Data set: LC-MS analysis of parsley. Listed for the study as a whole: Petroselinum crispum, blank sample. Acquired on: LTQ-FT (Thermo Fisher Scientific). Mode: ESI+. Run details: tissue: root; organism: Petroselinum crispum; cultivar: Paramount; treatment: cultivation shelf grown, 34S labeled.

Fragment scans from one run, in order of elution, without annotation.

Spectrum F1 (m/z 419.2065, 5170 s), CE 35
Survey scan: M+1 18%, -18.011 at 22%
401.2071 ... 100; 189.1284 ... 55; 359.3248 ... 22; 150.9721 ... 21; 335.2651 ... 21; 243.2170 ... 13; 168.9306 ... 11; 229.2038 ... 10; 373.2305 ... 8; 173.1065 ... 7

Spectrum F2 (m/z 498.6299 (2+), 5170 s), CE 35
480.5001 ... 100; 183.8983 ... 39; 185.0616 ... 32; 186.1367 ... 20; 436.5487 ... 17; 481.5677 ... 16; 457.0725 ... 11; 353.2766 ... 10; 301.2279 ... 9; 228.2770 ... 9

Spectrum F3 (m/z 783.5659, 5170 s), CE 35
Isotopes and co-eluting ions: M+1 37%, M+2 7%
385.9897 ... 100; 503.6088 ... 88; 766.5522 ... 53; 521.4758 ... 50; 698.4200 ... 34; 737.9648 ... 26; 447.4346 ... 25; 760.8605 ... 24; 715.4868 ... 24; 585.4319 ... 24

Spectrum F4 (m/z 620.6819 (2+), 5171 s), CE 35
470.1971 ... 100; 436.1674 ... 46; 402.1517 ... 29; 368.1902 ... 25; 586.1968 ... 9; 585.4581 ... 4; 588.3974 ... 3

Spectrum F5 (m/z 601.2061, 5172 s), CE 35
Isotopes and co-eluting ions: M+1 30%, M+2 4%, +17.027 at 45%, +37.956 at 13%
300.9953 ... 100; 554.8670 ... 52; 233.0587 ... 48; 533.0579 ... 39; 583.1103 ... 37; 450.4869 ... 18; 567.1848 ... 12; 451.4584 ... 10; 591.3681 ... 10; 572.7209 ... 9

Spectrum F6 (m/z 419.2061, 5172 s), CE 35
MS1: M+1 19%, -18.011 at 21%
401.2909 ... 100; 189.1620 ... 54; 359.3002 ... 23; 150.9717 ... 23; 335.2664 ... 14; 168.9999 ... 10; 229.2410 ... 9; 243.1731 ... 8; 173.1252 ... 7; 305.3298 ... 7

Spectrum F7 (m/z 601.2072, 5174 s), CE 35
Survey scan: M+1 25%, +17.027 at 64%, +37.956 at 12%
233.1225 ... 100; 572.8735 ... 59; 301.1343 ... 48; 554.8968 ... 45; 583.5881 ... 43; 451.2106 ... 37; 535.9875 ... 30; 582.9371 ... 27; 503.3672 ... 25; 532.8820 ... 23

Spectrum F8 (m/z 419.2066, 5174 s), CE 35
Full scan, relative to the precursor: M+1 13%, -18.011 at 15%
401.2301 ... 100; 189.0872 ... 49; 150.9965 ... 22; 359.3262 ... 16; 335.2098 ... 15; 243.1996 ... 13; 168.9758 ... 11; 229.2027 ... 10; 373.3054 ... 7; 225.1934 ... 6

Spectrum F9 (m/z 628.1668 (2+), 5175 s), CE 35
478.0891 ... 100; 887.1415 ... 44; 444.1608 ... 36; 477.4204 ... 35; 593.3383 ... 35; 486.7647 ... 27; 327.2133 ... 25; 819.0649 ... 25; 410.1357 ... 23; 376.1288 ... 21

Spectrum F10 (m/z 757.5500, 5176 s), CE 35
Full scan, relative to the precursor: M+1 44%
497.4459 ... 100; 501.4534 ... 95; 739.3470 ... 79; 457.0255 ... 66; 607.5599 ... 48; 479.2923 ... 37; 740.5547 ... 32; 281.0686 ... 24; 657.4562 ... 20; 519.3207 ... 20

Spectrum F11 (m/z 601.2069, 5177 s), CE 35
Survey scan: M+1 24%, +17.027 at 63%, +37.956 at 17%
582.8154 ... 100; 554.9105 ... 73; 301.1299 ... 71; 583.5744 ... 44; 451.1638 ... 33; 532.6171 ... 31; 390.6529 ... 27; 233.1725 ... 24; 527.4570 ... 24; 441.2714 ... 23

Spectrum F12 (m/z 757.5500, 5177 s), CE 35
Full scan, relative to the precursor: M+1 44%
741.2806 ... 100; 554.7276 ... 89; 749.9149 ... 61; 423.7048 ... 56; 740.3432 ... 54; 691.5359 ... 50; 623.3255 ... 45; 658.0993 ... 40; 309.3735 ... 40; 646.2880 ... 38

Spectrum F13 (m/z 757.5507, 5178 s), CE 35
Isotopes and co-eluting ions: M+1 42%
497.4063 ... 100; 501.4355 ... 99; 479.5659 ... 46; 740.6424 ... 45; 456.9061 ... 41; 458.0466 ... 18; 281.1831 ... 16; 598.4194 ... 16; 739.1929 ... 15; 298.8301 ... 14

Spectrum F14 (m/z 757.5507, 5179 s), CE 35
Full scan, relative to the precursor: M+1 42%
501.7003 ... 100; 502.4733 ... 57; 741.7610 ... 53; 643.2595 ... 47; 587.9378 ... 42; 459.2302 ... 39; 697.4007 ... 39; 522.9718 ... 39; 671.3566 ... 32; 520.4853 ... 30

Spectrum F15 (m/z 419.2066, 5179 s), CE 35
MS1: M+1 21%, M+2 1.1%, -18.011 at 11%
401.2364 ... 100; 189.0855 ... 77; 402.2630 ... 75; 151.0191 ... 33; 359.2615 ... 30; 360.3142 ... 26; 190.1771 ... 24; 335.2469 ... 19; 229.1556 ... 18; 336.2822 ... 12

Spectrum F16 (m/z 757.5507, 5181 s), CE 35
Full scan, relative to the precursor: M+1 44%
458.9637 ... 100; 743.6675 ... 74; 480.4277 ... 69; 740.8818 ... 68; 734.4660 ... 67; 617.6953 ... 59; 479.5475 ... 57; 728.5031 ... 55; 574.8694 ... 55; 502.5082 ... 47

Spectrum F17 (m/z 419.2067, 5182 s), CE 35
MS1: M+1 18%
401.3188 ... 100; 402.3665 ... 91; 189.0435 ... 71; 150.9286 ... 34; 359.3773 ... 33; 335.0958 ... 31; 360.3613 ... 30; 190.2016 ... 25; 243.1930 ... 18; 168.9430 ... 17

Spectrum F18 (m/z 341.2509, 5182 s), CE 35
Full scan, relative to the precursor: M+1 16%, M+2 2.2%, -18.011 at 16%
323.3516 ... 100; 247.1403 ... 7; 305.2904 ... 4; 134.9479 ... 4; 121.0732 ... 3; 173.0266 ... 3; 245.1678 ... 2; 143.0397 ... 2; 187.0545 ... 2; 149.0745 ... 2

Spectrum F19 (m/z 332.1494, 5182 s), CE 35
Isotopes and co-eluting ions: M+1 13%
301.0854 ... 100; 276.3148 ... 4; 313.2739 ... 3; 194.0233 ... 3; 314.2775 ... 2

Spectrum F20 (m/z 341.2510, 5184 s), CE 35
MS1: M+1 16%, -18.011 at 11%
323.2680 ... 100; 247.3089 ... 9; 121.0580 ... 5; 135.0154 ... 5; 245.2497 ... 4; 172.9323 ... 4; 187.1433 ... 3; 149.0571 ... 3; 151.0951 ... 2; 299.3711 ... 2

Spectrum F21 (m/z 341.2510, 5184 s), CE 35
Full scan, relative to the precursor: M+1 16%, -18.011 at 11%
284.1747 ... 100; 325.2816 ... 98; 243.1061 ... 38; 205.1204 ... 36; 326.2235 ... 36; 245.1569 ... 22; 186.1336 ... 20; 233.0893 ... 20; 172.1172 ... 13; 200.0778 ... 12

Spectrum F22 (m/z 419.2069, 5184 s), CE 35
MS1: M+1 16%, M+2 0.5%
402.3343 ... 100; 401.2734 ... 96; 189.1965 ... 54; 151.0290 ... 40; 360.2923 ... 39; 335.2554 ... 28; 359.1902 ... 25; 243.2747 ... 20; 190.2322 ... 16; 388.1566 ... 15

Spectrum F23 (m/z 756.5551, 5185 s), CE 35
738.6401 ... 100; 737.1815 ... 61; 561.2601 ... 60; 707.6942 ... 50; 747.6948 ... 50; 670.7789 ... 41; 579.0251 ... 38; 613.6194 ... 35; 739.4346 ... 30; 467.4671 ... 27

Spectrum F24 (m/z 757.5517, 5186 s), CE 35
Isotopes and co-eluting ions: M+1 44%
501.4103 ... 100; 497.5025 ... 93; 739.5651 ... 65; 479.4622 ... 63; 738.7745 ... 42; 735.0071 ... 29; 627.5530 ... 18; 729.1686 ... 15; 727.8206 ... 15; 457.3722 ... 14

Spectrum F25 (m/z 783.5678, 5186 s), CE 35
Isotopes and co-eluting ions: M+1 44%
764.4653 ... 100; 709.3333 ... 84; 765.4336 ... 79; 503.5709 ... 68; 753.7568 ... 65; 710.2651 ... 58; 521.4511 ... 52; 726.7492 ... 42; 483.5144 ... 35; 524.2261 ... 33

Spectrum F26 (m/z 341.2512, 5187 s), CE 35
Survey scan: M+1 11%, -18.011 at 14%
323.2346 ... 100; 247.3016 ... 9; 135.0120 ... 5; 120.9804 ... 5; 305.2324 ... 4; 149.0237 ... 3; 299.1897 ... 3; 245.2783 ... 2; 109.0198 ... 2; 142.9173 ... 2

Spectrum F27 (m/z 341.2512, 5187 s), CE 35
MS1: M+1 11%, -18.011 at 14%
284.2683 ... 100; 325.2952 ... 99; 324.3834 ... 41; 326.2549 ... 39; 243.1235 ... 37; 205.0943 ... 36; 233.1152 ... 21; 245.2104 ... 20; 186.1214 ... 20; 272.2134 ... 13

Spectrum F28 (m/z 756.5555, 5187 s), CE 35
737.9498 ... 100; 720.3648 ... 31; 609.5645 ... 26; 694.7103 ... 26; 680.6851 ... 24; 733.1522 ... 21; 613.8148 ... 19; 545.3372 ... 18; 714.5910 ... 18; 379.3285 ... 16

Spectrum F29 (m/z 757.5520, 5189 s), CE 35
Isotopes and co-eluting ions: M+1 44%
497.5295 ... 100; 501.3962 ... 95; 479.5162 ... 39; 739.3773 ... 17; 744.8024 ... 13; 738.6399 ... 12; 716.1359 ... 12; 412.6871 ... 11; 725.4869 ... 10; 712.6616 ... 10

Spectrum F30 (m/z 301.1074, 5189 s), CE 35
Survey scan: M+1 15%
233.0151 ... 100

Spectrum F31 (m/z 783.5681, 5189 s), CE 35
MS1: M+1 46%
501.6766 ... 100; 765.3158 ... 100; 555.5125 ... 79; 689.7673 ... 64; 764.5344 ... 56; 337.3516 ... 51; 402.0266 ... 39; 708.3892 ... 39; 725.3359 ... 35; 395.4576 ... 35

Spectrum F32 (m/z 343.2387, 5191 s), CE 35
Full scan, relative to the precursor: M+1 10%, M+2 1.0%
284.2770 ... 100; 325.2870 ... 96; 205.1457 ... 36; 243.1949 ... 34; 324.2916 ... 32; 326.3542 ... 31; 186.0848 ... 26; 245.2164 ... 24; 233.2047 ... 22; 200.1743 ... 12

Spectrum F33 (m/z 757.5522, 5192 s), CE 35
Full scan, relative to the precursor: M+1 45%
497.5298 ... 100; 501.3878 ... 77; 573.6038 ... 36; 738.4979 ... 35; 479.4467 ... 35; 614.2738 ... 30; 697.7601 ... 16; 721.6771 ... 13; 486.8914 ... 13; 747.9680 ... 12

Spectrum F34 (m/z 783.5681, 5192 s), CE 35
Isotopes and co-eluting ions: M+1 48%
764.9969 ... 100; 521.4315 ... 33; 756.1142 ... 30; 505.5417 ... 27; 765.7143 ... 23; 501.0590 ... 22; 737.3250 ... 21; 699.3216 ... 20; 722.4529 ... 17; 519.0173 ... 15

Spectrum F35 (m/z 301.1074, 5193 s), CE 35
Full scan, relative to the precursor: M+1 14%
233.0088 ... 100

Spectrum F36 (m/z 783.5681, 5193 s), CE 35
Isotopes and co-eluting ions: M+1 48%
505.4269 ... 100; 522.4932 ... 62; 766.7318 ... 58; 521.4294 ... 53; 661.3721 ... 43; 740.2408 ... 41; 601.1348 ... 39; 506.6156 ... 32; 463.1623 ... 30; 760.6517 ... 29

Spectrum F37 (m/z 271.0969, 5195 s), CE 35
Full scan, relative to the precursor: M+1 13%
202.9310 ... 100

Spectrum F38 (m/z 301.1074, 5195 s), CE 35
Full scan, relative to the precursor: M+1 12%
233.0173 ... 100

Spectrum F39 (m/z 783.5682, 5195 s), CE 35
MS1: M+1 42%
620.8038 ... 100; 518.0796 ... 99; 519.2596 ... 98; 766.5930 ... 92; 503.5324 ... 78; 643.4138 ... 61; 479.5827 ... 51; 579.1211 ... 49; 684.4213 ... 47; 695.6514 ... 39

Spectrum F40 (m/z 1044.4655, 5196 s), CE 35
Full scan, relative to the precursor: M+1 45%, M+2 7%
1026.5654 ... 100; 897.5135 ... 61; 603.2926 ... 59; 750.2844 ... 53; 1025.8650 ... 51; 915.3579 ... 32; 879.4806 ... 26; 621.3519 ... 19; 406.2973 ... 17; 732.5148 ... 13

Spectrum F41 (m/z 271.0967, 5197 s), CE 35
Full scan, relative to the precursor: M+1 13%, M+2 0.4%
202.9805 ... 100

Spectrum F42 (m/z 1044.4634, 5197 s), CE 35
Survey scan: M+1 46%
1026.4872 ... 100; 750.2946 ... 53; 897.4121 ... 52; 603.4636 ... 45; 1025.7830 ... 27; 732.3817 ... 21; 879.4781 ... 21; 915.5190 ... 19; 621.4308 ... 14; 896.7141 ... 11

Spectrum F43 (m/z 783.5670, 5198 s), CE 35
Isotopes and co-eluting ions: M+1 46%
765.5276 ... 100; 766.3417 ... 73; 501.4336 ... 53; 623.3939 ... 46; 503.6122 ... 43; 441.8620 ... 42; 479.3199 ... 39; 541.8107 ... 36; 579.1220 ... 35; 505.3974 ... 30

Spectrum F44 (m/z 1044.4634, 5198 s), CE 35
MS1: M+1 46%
1026.4532 ... 100; 1027.5417 ... 74; 750.3904 ... 66; 897.3954 ... 61; 603.4504 ... 57; 898.4883 ... 39; 915.3412 ... 38; 880.4836 ... 22; 732.4102 ... 21; 604.4427 ... 21

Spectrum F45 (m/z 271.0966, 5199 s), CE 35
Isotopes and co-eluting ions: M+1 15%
202.9880 ... 100

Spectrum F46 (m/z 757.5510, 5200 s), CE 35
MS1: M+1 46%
497.5753 ... 100; 501.4806 ... 82; 519.2989 ... 25; 479.3831 ... 22; 502.6742 ... 14; 739.6736 ... 14; 659.4037 ... 12; 650.7459 ... 11; 573.6010 ... 10; 690.8071 ... 9

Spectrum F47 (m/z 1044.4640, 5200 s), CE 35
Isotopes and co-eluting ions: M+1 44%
1026.4570 ... 100; 897.4258 ... 55; 603.3256 ... 51; 750.3998 ... 36; 879.5065 ... 28; 1025.5677 ... 25; 915.4033 ... 22; 732.3628 ... 18; 621.3663 ... 17; 477.3297 ... 9

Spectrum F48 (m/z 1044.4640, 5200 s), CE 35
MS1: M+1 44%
1026.4182 ... 100; 897.3816 ... 58; 750.3154 ... 51; 603.3534 ... 50; 915.3330 ... 38; 1027.4821 ... 35; 879.4357 ... 22; 621.3208 ... 19; 732.4283 ... 16; 898.5035 ... 15

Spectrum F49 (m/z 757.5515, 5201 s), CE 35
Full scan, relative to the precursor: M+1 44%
497.4317 ... 100; 501.4354 ... 86; 479.4765 ... 42; 739.5519 ... 41; 692.8179 ... 19; 740.5518 ... 13; 622.5175 ... 12; 722.5719 ... 11; 464.1110 ... 10; 683.4827 ... 10

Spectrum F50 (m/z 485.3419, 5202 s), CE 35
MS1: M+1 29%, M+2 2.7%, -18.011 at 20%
467.5504 ... 100; 457.4293 ... 72; 387.3195 ... 42; 343.3046 ... 37; 359.3636 ... 37; 401.3655 ... 27; 357.3221 ... 23; 341.3308 ... 23; 383.3219 ... 19; 386.3565 ... 19

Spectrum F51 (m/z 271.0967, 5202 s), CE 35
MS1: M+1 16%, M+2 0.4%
203.0362 ... 100; 204.0261 ... 37; 215.1006 ... 2; 229.1580 ... 1

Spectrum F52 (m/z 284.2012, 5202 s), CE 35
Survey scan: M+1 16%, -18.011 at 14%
157.0036 ... 100; 256.1795 ... 58; 156.0226 ... 30; 130.0690 ... 24; 200.0895 ... 23; 186.1055 ... 15; 266.2431 ... 12; 199.0796 ... 11; 158.0697 ... 10; 185.0901 ... 8

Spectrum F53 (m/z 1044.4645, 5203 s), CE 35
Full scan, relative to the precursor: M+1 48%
1026.4330 ... 100; 897.4062 ... 51; 603.3295 ... 45; 750.3060 ... 44; 1027.4644 ... 30; 915.3047 ... 28; 879.4266 ... 19; 732.4291 ... 16; 898.5203 ... 15; 621.2180 ... 12

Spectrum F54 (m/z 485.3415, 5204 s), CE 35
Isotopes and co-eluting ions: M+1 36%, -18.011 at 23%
467.4436 ... 100; 457.3797 ... 77; 387.3792 ... 46; 359.3471 ... 44; 343.3320 ... 42; 401.3601 ... 34; 357.3231 ... 25; 373.4085 ... 24; 369.3582 ... 24; 386.3319 ... 21

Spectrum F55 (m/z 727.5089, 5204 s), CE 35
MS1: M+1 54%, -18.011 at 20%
709.5762 ... 100; 599.4482 ... 55; 671.6005 ... 47; 699.5154 ... 37; 601.6048 ... 17; 585.4712 ... 15; 583.5097 ... 14; 581.4726 ... 14; 681.5864 ... 13; 573.4584 ... 13

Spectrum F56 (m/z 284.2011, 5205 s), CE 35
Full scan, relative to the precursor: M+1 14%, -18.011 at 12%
157.0433 ... 100; 256.2230 ... 54; 156.0177 ... 33; 130.0187 ... 24; 200.0759 ... 23; 186.0917 ... 16; 199.0675 ... 11; 266.1668 ... 10; 158.0536 ... 9; 254.2020 ... 9

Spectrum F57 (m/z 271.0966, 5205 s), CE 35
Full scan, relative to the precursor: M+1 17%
202.9606 ... 100; 203.9827 ... 14; 215.0535 ... 2; 243.2333 ... 1; 253.1905 ... 1; 229.0487 ... 1

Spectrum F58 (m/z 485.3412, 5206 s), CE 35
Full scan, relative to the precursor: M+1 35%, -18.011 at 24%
467.4240 ... 100; 457.4680 ... 76; 387.4462 ... 49; 343.2871 ... 42; 359.3667 ... 36; 357.1975 ... 30; 386.3578 ... 29; 373.3520 ... 25; 401.4234 ... 24; 331.3188 ... 21

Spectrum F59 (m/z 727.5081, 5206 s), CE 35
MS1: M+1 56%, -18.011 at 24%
709.5677 ... 100; 599.4822 ... 65; 671.5970 ... 49; 699.5186 ... 39; 601.5001 ... 22; 583.5106 ... 17; 681.5810 ... 15; 573.5385 ... 14; 585.5006 ... 13; 571.5281 ... 12

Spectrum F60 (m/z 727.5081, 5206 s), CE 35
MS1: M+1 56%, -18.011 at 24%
709.5424 ... 100; 599.4726 ... 63; 671.4858 ... 57; 699.5230 ... 36; 710.6916 ... 27; 601.5334 ... 20; 600.4778 ... 18; 583.5410 ... 14; 585.5173 ... 14; 573.4887 ... 14

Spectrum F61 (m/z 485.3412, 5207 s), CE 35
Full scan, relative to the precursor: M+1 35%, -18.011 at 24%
467.4295 ... 100; 468.4113 ... 98; 457.4616 ... 80; 387.3013 ... 73; 458.4087 ... 56; 359.3369 ... 51; 343.3255 ... 50; 357.3237 ... 36; 401.3573 ... 34; 373.2628 ... 32

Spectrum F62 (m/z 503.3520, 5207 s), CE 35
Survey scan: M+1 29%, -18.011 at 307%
485.4001 ... 100; 299.2400 ... 14; 361.3220 ... 12; 375.2547 ... 12; 357.3237 ... 11; 475.5027 ... 11; 467.4315 ... 10; 359.3575 ... 9; 343.2833 ... 8; 457.5199 ... 8

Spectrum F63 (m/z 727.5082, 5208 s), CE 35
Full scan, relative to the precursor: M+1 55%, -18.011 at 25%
709.6761 ... 100; 599.4517 ... 63; 671.5917 ... 48; 699.7007 ... 37; 601.5448 ... 18; 585.5128 ... 17; 581.5062 ... 14; 573.5042 ... 13; 583.5552 ... 13; 543.3652 ... 12

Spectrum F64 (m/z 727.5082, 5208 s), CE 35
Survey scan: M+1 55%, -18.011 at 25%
709.5797 ... 100; 599.4564 ... 65; 671.5420 ... 58; 699.5867 ... 37; 601.5540 ... 23; 710.6332 ... 20; 583.5650 ... 16; 585.5317 ... 16; 600.5584 ... 16; 573.5148 ... 15

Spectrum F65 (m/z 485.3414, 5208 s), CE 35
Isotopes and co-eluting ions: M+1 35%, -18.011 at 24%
467.4247 ... 100; 468.4135 ... 77; 457.4826 ... 65; 387.3468 ... 61; 359.3103 ... 53; 458.4474 ... 49; 343.3273 ... 44; 357.3113 ... 35; 386.3710 ... 29; 401.3595 ... 28

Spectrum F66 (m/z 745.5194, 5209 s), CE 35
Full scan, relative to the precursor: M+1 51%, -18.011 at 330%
727.5030 ... 100; 617.6140 ... 20; 709.5976 ... 17; 599.4931 ... 14; 717.6760 ... 12; 699.6835 ... 12; 689.6083 ... 11; 616.9635 ... 10; 603.4767 ... 8; 601.6523 ... 8

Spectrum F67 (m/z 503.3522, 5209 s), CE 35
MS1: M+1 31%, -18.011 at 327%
485.4010 ... 100; 475.4370 ... 15; 299.2739 ... 14; 361.2865 ... 12; 357.3358 ... 11; 343.2363 ... 9; 375.2979 ... 9; 377.3757 ... 8; 359.3915 ... 8; 467.4500 ... 7

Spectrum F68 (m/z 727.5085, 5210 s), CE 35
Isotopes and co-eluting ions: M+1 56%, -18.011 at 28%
709.5944 ... 100; 599.4503 ... 68; 671.6123 ... 52; 699.6714 ... 32; 601.5317 ... 24; 710.5860 ... 19; 600.5197 ... 15; 681.6428 ... 15; 583.5514 ... 15; 585.5280 ... 15

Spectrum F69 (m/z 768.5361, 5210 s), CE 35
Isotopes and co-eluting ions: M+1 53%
640.5153 ... 100; 750.6837 ... 81; 740.6915 ... 51; 712.6570 ... 48; 642.6042 ... 28; 626.5294 ... 23; 614.6131 ... 20; 669.5991 ... 17; 750.0566 ... 16; 622.5969 ... 14

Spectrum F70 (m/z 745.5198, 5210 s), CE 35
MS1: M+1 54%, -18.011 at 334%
727.8026 ... 100; 727.1647 ... 37; 617.4689 ... 37; 717.5907 ... 15; 699.6121 ... 12; 599.4593 ... 12; 487.3442 ... 10; 450.5181 ... 9; 646.5524 ... 9; 689.6118 ... 9

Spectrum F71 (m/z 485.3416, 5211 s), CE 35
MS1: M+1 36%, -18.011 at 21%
468.4194 ... 100; 467.4170 ... 100; 387.3102 ... 80; 457.4166 ... 72; 359.3391 ... 58; 343.3058 ... 56; 458.4674 ... 55; 357.3100 ... 35; 401.4082 ... 33; 388.3094 ... 32

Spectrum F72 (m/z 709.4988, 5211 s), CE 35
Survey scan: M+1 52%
691.5732 ... 100; 681.6489 ... 89; 581.4876 ... 75; 653.6063 ... 57; 583.5080 ... 52; 611.5213 ... 42; 567.4795 ... 35; 610.5312 ... 34; 597.5358 ... 31; 555.5485 ... 25

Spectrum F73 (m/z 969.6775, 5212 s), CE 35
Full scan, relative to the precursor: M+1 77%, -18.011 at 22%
913.5753 ... 100; 951.8291 ... 79; 841.6793 ... 69; 941.8365 ... 49; 827.5624 ... 29; 743.5585 ... 24; 843.6761 ... 21; 939.9623 ... 20; 952.8139 ... 19; 856.7022 ... 19

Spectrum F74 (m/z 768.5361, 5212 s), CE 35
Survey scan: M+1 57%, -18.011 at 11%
750.6265 ... 100; 640.5769 ... 84; 740.7692 ... 78; 712.6745 ... 35; 739.7571 ... 27; 642.6517 ... 23; 614.7059 ... 23; 668.6375 ... 19; 584.5161 ... 18; 669.5858 ... 16

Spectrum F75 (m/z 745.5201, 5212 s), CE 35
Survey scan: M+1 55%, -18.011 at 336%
727.6447 ... 100; 617.5779 ... 20; 726.7889 ... 17; 599.4758 ... 14; 699.4547 ... 13; 717.6547 ... 13; 716.7383 ... 12; 619.4653 ... 11; 601.4794 ... 8; 689.5135 ... 8

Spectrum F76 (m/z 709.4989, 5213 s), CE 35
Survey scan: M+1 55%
681.5491 ... 100; 691.6390 ... 84; 581.4510 ... 69; 583.5180 ... 57; 653.5814 ... 46; 610.5093 ... 42; 611.5086 ... 42; 567.4775 ... 33; 597.4860 ... 29; 582.5443 ... 23

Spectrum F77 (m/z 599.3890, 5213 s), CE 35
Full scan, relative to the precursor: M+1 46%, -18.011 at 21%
581.4655 ... 100; 571.5272 ... 77; 471.3223 ... 40; 473.3937 ... 33; 543.4783 ... 32; 457.3718 ... 31; 500.3802 ... 30; 501.3848 ... 30; 445.4065 ... 20; 487.4721 ... 18

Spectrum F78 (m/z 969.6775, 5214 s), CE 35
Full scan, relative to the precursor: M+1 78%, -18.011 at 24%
951.8231 ... 100; 941.7898 ... 79; 841.6387 ... 71; 913.7332 ... 70; 825.7187 ... 27; 915.0590 ... 26; 926.2986 ... 25; 952.9007 ... 23; 702.9577 ... 21; 842.6854 ... 20

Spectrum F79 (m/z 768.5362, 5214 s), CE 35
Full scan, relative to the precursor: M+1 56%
750.6926 ... 100; 740.7430 ... 87; 640.6551 ... 74; 712.6662 ... 58; 669.5735 ... 34; 642.6321 ... 32; 640.0102 ... 27; 626.1288 ... 22; 641.6558 ... 21; 668.5700 ... 21

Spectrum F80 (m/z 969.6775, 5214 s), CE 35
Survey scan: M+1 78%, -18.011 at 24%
952.7897 ... 100; 951.7148 ... 72; 841.7190 ... 55; 842.6756 ... 55; 914.7421 ... 54; 913.7612 ... 49; 942.7715 ... 37; 941.8076 ... 29; 843.7375 ... 19; 844.7311 ... 18

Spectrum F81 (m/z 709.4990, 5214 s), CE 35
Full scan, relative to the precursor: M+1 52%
691.5872 ... 100; 681.6348 ... 87; 581.4828 ... 87; 653.4472 ... 76; 583.5488 ... 50; 567.5268 ... 39; 611.5428 ... 35; 610.5306 ... 31; 555.5254 ... 24; 597.5212 ... 22

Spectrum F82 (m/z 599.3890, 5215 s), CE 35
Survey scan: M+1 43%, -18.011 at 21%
581.4461 ... 100; 571.4978 ... 87; 500.4156 ... 35; 501.4831 ... 35; 473.4447 ... 34; 471.4000 ... 30; 457.3431 ... 29; 543.4897 ... 27; 487.4073 ... 24; 459.4078 ... 19

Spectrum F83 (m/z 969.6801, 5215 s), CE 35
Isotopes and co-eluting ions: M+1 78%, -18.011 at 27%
951.7734 ... 100; 841.6318 ... 75; 941.8953 ... 44; 913.1834 ... 36; 913.8624 ... 31; 912.1312 ... 30; 857.7142 ... 24; 827.6520 ... 17; 825.6786 ... 14; 936.2051 ... 13

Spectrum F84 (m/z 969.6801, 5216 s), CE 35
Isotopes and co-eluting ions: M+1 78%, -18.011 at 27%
952.6793 ... 100; 951.7369 ... 89; 842.6644 ... 64; 914.6907 ... 60; 913.7148 ... 51; 841.6545 ... 48; 942.7785 ... 36; 941.8250 ... 32; 843.6713 ... 22; 844.6414 ... 21

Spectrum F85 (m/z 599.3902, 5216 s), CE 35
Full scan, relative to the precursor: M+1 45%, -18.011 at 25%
581.5036 ... 100; 571.5401 ... 88; 501.4229 ... 36; 500.4197 ... 36; 471.4817 ... 35; 473.3991 ... 31; 457.2679 ... 31; 445.4040 ... 25; 487.4648 ... 23; 543.4858 ... 22

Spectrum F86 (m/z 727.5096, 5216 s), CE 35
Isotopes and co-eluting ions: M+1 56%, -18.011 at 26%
710.5423 ... 100; 600.4880 ... 50; 700.6180 ... 36; 672.6055 ... 35; 602.5182 ... 20; 682.6609 ... 15; 711.5997 ... 15; 601.4960 ... 13; 586.4959 ... 12; 584.5116 ... 12

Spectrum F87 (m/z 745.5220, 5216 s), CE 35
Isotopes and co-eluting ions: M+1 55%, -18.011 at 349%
728.5347 ... 100; 727.5810 ... 55; 618.4979 ... 26; 617.5742 ... 18; 600.5551 ... 16; 710.6725 ... 14; 700.6823 ... 11; 717.7573 ... 11; 689.5712 ... 11; 672.6524 ... 10

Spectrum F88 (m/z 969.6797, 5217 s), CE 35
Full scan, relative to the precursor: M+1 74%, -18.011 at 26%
951.7569 ... 100; 952.7381 ... 99; 841.6248 ... 75; 842.7051 ... 67; 914.7262 ... 59; 913.7340 ... 56; 942.8522 ... 43; 941.7446 ... 30; 843.7280 ... 25; 924.8209 ... 18

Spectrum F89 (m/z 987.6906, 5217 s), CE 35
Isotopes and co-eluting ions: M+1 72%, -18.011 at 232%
969.6814 ... 100; 859.6315 ... 32; 931.7084 ... 25; 951.7599 ... 14; 841.6665 ... 14; 959.8379 ... 12; 843.6895 ... 8; 913.8978 ... 7; 861.4670 ... 7; 913.2013 ... 7

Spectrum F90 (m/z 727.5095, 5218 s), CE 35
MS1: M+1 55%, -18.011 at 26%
710.5765 ... 100; 600.5184 ... 60; 672.5850 ... 54; 700.6430 ... 45; 602.5320 ... 22; 586.5153 ... 16; 599.5447 ... 16; 574.5826 ... 14; 682.6462 ... 14; 630.5967 ... 14

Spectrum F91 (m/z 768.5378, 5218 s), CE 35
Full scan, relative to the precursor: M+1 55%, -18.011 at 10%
640.5593 ... 100; 750.6534 ... 92; 712.5504 ... 71; 740.5884 ... 45; 641.5755 ... 25; 751.6550 ... 23; 642.6506 ... 21; 727.5740 ... 17; 614.5549 ... 16; 713.7005 ... 13

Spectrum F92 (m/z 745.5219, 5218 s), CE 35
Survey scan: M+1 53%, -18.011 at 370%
728.6603 ... 100; 727.5798 ... 38; 618.4862 ... 24; 710.6191 ... 18; 617.6376 ... 17; 600.4995 ... 13; 690.5280 ... 13; 717.7387 ... 12; 599.5379 ... 11; 700.7216 ... 10

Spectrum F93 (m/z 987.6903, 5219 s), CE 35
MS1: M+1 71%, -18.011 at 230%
969.8679 ... 100; 859.6178 ... 46; 931.6843 ... 28; 969.2483 ... 24; 951.8896 ... 24; 841.6100 ... 17; 959.8162 ... 16; 941.7056 ... 16; 913.7549 ... 13; 833.7322 ... 7

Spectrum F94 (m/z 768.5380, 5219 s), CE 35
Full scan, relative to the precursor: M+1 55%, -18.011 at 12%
640.5629 ... 100; 750.6318 ... 92; 712.6552 ... 58; 740.6601 ... 54; 642.5681 ... 26; 641.6031 ... 23; 751.6440 ... 23; 709.6816 ... 15; 727.5413 ... 15; 722.5878 ... 15

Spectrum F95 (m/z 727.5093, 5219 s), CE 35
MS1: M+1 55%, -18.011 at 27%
710.5913 ... 100; 672.5993 ... 45; 600.4814 ... 45; 700.6418 ... 33; 602.5399 ... 25; 601.5383 ... 16; 574.6232 ... 14; 586.5220 ... 14; 599.6278 ... 13; 584.4996 ... 13

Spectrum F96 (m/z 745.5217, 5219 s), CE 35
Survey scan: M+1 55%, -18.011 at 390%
727.5956 ... 100; 617.4368 ... 32; 717.8059 ... 15; 599.3912 ... 14; 709.5117 ... 12; 689.6758 ... 10; 699.6234 ... 10; 603.6405 ... 9; 601.5574 ... 8; 728.6970 ... 8

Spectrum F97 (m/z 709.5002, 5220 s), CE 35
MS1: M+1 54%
681.6613 ... 100; 691.5854 ... 100; 581.4456 ... 97; 653.5634 ... 80; 611.5263 ... 58; 583.4942 ... 56; 582.5446 ... 44; 610.5574 ... 38; 567.5651 ... 35; 692.6053 ... 35

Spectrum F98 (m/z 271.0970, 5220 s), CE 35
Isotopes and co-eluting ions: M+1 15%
202.9745 ... 100

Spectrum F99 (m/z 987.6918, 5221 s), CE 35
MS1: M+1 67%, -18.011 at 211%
969.6984 ... 100; 859.6952 ... 33; 841.7365 ... 19; 951.7041 ... 19; 931.7260 ... 16; 941.7197 ... 13; 960.0344 ... 12; 913.6361 ... 11; 931.1195 ... 9; 843.7756 ... 6

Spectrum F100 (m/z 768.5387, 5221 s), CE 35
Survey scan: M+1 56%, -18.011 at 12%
750.6021 ... 100; 640.5287 ... 99; 712.6835 ... 63; 740.6561 ... 52; 641.5620 ... 28; 642.5333 ... 27; 709.4219 ... 24; 751.6225 ... 23; 727.6050 ... 19; 614.5703 ... 18
